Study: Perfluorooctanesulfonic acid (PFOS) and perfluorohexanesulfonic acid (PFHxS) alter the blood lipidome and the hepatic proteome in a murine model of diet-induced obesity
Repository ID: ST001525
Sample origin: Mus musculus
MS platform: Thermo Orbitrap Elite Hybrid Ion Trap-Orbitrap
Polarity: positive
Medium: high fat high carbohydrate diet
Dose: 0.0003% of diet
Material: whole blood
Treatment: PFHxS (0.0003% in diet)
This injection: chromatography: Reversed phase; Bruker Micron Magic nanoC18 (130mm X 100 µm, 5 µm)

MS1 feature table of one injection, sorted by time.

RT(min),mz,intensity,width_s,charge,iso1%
42.13,420.030,2.5e3,32,-,-
42.13,625.018,2.5e3,15,-,-
42.13,1295.363,2.5e3,21,-,-
42.13,439.203,2.4e3,46,-,-
42.13,1169.275,2.4e3,31,-,-
42.13,354.737,2.3e3,47,-,-
42.13,875.179,2.3e3,31,-,-
42.13,984.255,2.3e3,22,-,-
42.13,551.328,2.3e3,23,-,-
42.20,425.288,2.6e4,14,-,-
42.20,417.040,9.4e3,60,-,-
42.20,355.488,1.2e3,24,-,-
42.25,355.471,2.4e3,45,-,-
42.25,355.417,2.4e3,70,-,-
42.25,404.944,1.1e3,40,-,-
42.30,354.191,5.8e3,24,-,-
42.30,471.078,2.6e3,37,-,-
42.30,427.924,2.3e3,36,-,-
42.30,545.116,1.7e3,20,-,-
42.30,378.222,1.7e3,29,-,-
42.30,684.006,1.4e3,83,-,-
42.30,367.336,1.4e3,30,-,-
42.30,370.085,1.3e3,46,-,-
42.30,854.247,1.1e3,24,-,-
42.30,399.238,1.1e3,14,-,-
42.35,785.145,2.3e3,31,-,-
42.35,414.057,1.6e3,56,-,-
42.39,498.119,2.4e3,11,-,-
42.39,355.451,1.8e3,33,-,-
42.39,397.222,1.5e3,53,-,-
42.39,354.559,1.3e3,20,-,-
42.42,355.336,4.1e3,30,-,-
42.42,647.433,2.9e3,34,1,35
42.42,355.512,2.7e3,37,-,-
42.42,370.241,2.6e3,23,-,-
42.42,537.226,2.4e3,14,-,-
42.42,355.556,1.7e3,58,-,-
42.42,355.356,1.6e3,47,-,-
42.42,356.335,1.3e3,20,-,-
42.46,355.390,1.7e3,23,-,-
